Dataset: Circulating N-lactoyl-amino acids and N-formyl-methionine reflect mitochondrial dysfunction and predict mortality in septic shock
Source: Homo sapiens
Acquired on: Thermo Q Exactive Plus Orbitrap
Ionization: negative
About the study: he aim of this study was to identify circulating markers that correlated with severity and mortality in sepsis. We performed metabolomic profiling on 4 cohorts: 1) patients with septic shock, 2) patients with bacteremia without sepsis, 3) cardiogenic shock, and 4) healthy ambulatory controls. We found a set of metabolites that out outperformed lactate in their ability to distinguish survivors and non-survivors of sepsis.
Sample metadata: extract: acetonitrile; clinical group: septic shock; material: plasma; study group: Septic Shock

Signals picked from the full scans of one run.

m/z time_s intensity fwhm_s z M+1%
309.070 332 1.3e5 6 - -
187.997 332 1.2e5 6 - -
219.051 332 1.2e5 7 - -
260.065 332 1.1e5 5 - -
412.908 332 1.1e5 14 - -
367.966 332 1.0e5 5 - -
89.037 332 8.8e4 6 - -
285.993 332 7.7e4 5 - -
466.985 332 7.7e4 6 - -
141.955 332 6.5e4 16 - -
102.038 332 5.9e4 14 - -
296.919 332 5.8e4 10 - -
408.034 333 1.1e6 6 1 16
168.078 333 7.7e5 13 1 13
342.971 333 6.9e5 6 - -
440.948 333 6.0e5 6 - -
506.011 333 4.1e5 5 - -
191.007 333 3.6e5 7 - -
156.969 333 2.9e5 6 - -
92.048 333 2.9e5 6 - -
538.925 333 2.8e5 7 - -
147.017 333 2.7e5 6 - -
256.947 333 2.6e5 16 - -
326.940 333 2.5e5 7 - -
194.046 333 2.5e5 7 - -
93.055 333 2.5e5 7 - -
160.968 333 2.0e5 16 - -
257.055 333 1.6e5 7 - -
603.988 333 1.6e5 5 - -
119.045 333 1.5e5 6 - -
484.938 333 1.4e5 7 - -
244.994 333 1.4e5 6 - -
205.090 333 1.4e5 5 - -
720.847 333 1.3e5 6 - -
540.923 333 1.2e5 5 - -
816.824 333 1.2e5 6 - -
344.969 333 1.1e5 7 - -
172.001 333 1.0e5 10 - -
328.900 333 9.3e4 9 - -
265.044 333 8.7e4 9 - -
313.936 333 8.4e4 9 - -
314.931 333 8.1e4 10 - -
231.058 334 1.0e6 6 - -
228.039 334 9.6e5 6 - -
133.081 334 9.4e5 6 - -
130.062 334 8.0e5 6 - -
394.878 334 3.0e5 16 - -
263.095 334 2.6e5 5 - -
260.076 334 2.5e5 5 - -
91.079 334 2.3e5 7 - -
91.048 334 2.3e5 6 - -
492.855 334 2.2e5 15 - -
365.135 334 2.0e5 7 - -
427.012 334 1.4e5 5 - -
329.035 334 1.1e5 5 - -
97.965 334 9.1e4 16 - -
326.016 334 8.5e4 6 - -
171.037 334 7.0e4 7 - -
113.000 334 5.9e4 16 - -
156.927 336 7.6e5 8 - -
266.055 336 3.5e5 8 - -
268.104 336 3.4e5 12 - -
116.978 336 2.3e5 19 - -
222.048 336 8.6e4 5 - -
122.960 336 8.4e4 10 - -
181.986 336 5.5e4 14 - -
267.090 336 4.7e4 13 - -
392.880 337 1.0e6 16 - -
271.114 337 1.0e6 10 1 8
311.099 337 7.0e5 5 - -
490.857 337 5.5e5 16 - -
371.119 337 4.9e5 5 - -
201.125 337 4.5e5 6 - -
277.134 337 4.0e5 10 - -
469.097 337 3.9e5 6 - -
293.028 337 1.4e5 6 - -
274.124 337 1.3e5 8 - -
171.006 337 8.5e4 16 - -
352.868 337 6.8e4 6 - -
201.088 337 5.8e4 5 - -
119.017 338 9.8e5 6 - -
286.060 338 5.8e5 6 - -
179.038 338 3.8e5 6 - -
238.093 338 3.6e5 8 - -
211.082 338 2.1e5 5 - -
384.037 338 2.0e5 6 - -
292.081 338 1.4e5 5 - -
156.042 338 1.3e5 6 - -
154.062 338 1.2e5 11 - -
113.036 338 6.7e4 26 - -
166.062 338 6.3e4 5 - -
327.153 339 4.7e5 6 - -
273.130 339 4.2e5 12 - -
328.068 339 4.1e5 6 - -
155.046 339 3.8e5 7 - -
157.062 339 2.2e5 5 - -
203.104 339 1.6e5 6 - -
99.020 339 1.3e5 34 - -
197.022 339 6.5e4 5 - -
546.824 339 6.0e4 18 - -
150.049 339 5.6e4 5 - -
134.036 339 4.6e4 7 - -
304.135 340 8.1e5 6 - -
220.119 340 7.7e5 5 - -
193.035 340 6.7e5 6 - -
236.861 340 4.9e5 6 - -
300.130 340 4.5e5 5 - -
252.893 340 4.3e5 8 - -
72.009 340 4.0e5 7 - -
146.082 340 3.8e5 5 - -
199.001 340 3.7e5 6 - -
159.066 340 3.7e5 6 - -
212.160 340 2.6e5 5 - -
269.088 340 2.6e5 7 - -
350.870 340 2.3e5 9 - -
91.030 340 2.2e5 6 - -
334.838 340 2.1e5 6 - -
147.030 340 1.7e5 5 - -
95.986 340 1.7e5 6 - -
115.076 340 1.6e5 29 - -
196.926 340 1.4e5 19 - -
133.014 340 1.3e5 6 - -
180.030 340 1.3e5 6 - -
394.859 340 1.2e5 12 - -
448.847 340 1.2e5 7 - -
254.891 340 1.1e5 7 - -
211.028 340 1.0e5 6 - -
215.093 340 1.0e5 7 - -
132.030 340 9.3e4 5 - -
150.023 340 7.0e4 5 - -
155.012 340 6.5e4 6 - -
326.088 340 4.4e4 5 - -
101.061 341 8.8e5 42 - -
131.035 341 8.7e5 16 - -
99.046 341 6.1e5 5 - -
145.051 341 5.6e5 10 - -
182.032 341 4.6e5 6 - -
94.981 341 4.2e5 6 - -
117.019 341 4.0e5 5 - -
116.960 341 3.8e5 6 - -
182.970 341 3.3e5 5 - -
163.025 341 2.3e5 5 - -
105.019 341 2.0e5 7 - -
175.025 341 1.1e5 5 - -
283.264 341 8.3e4 7 - -
72.970 341 8.0e4 6 - -
127.051 343 1.0e6 5 - -
367.105 343 4.7e5 5 - -
336.971 343 4.5e5 4 - -
215.033 343 3.5e5 5 - -
254.982 343 3.3e5 5 - -
132.067 343 2.7e5 6 - -
103.004 343 2.0e5 6 - -
119.035 344 1.0e6 6 - -
311.099 344 1.0e6 5 - -
119.017 344 9.8e5 5 - -
360.990 344 9.6e5 5 - -
278.986 344 9.5e5 3 - -
196.983 344 5.3e5 5 - -
118.041 344 5.3e5 5 - -
426.961 344 3.2e5 6 - -
205.072 344 3.1e5 4 - -
257.063 344 1.2e5 5 - -
442.993 345 6.0e5 5 - -
170.043 345 4.9e5 7 - -
282.057 345 2.1e5 8 - -
320.034 346 1.1e6 6 - -
402.037 346 9.7e5 6 - -
731.012 346 8.8e5 7 - -
568.049 346 8.4e5 6 - -
116.972 346 7.5e5 36 - -
650.053 346 6.0e5 6 - -
484.040 346 5.5e5 6 - -
238.031 346 5.2e5 6 - -
70.340 346 4.9e5 3 - -
672.971 346 4.8e5 7 - -
566.043 346 4.7e5 5 - -
222.909 346 4.2e5 22 - -
732.057 346 4.0e5 7 - -
754.973 346 3.4e5 13 - -
118.969 346 2.5e5 12 - -
664.984 346 2.5e5 13 - -
648.047 346 2.5e5 5 - -
444.037 346 2.0e5 5 - -
651.011 346 1.9e5 5 - -
836.976 346 1.9e5 11 - -
592.010 346 1.7e5 5 - -
255.056 346 1.0e5 8 - -
305.009 347 9.9e5 31 - -
223.129 347 4.5e5 13 - -
308.099 347 3.6e5 6 - -
79.451 347 3.3e5 5 - -
209.043 347 3.2e5 5 - -
97.027 347 2.5e5 8 - -
142.076 347 1.7e5 17 - -
469.370 347 1.7e5 9 - -
217.032 347 1.3e5 14 - -
73.002 347 1.3e5 8 - -
739.501 348 5.2e5 10 - -
768.021 348 4.4e5 11 - -
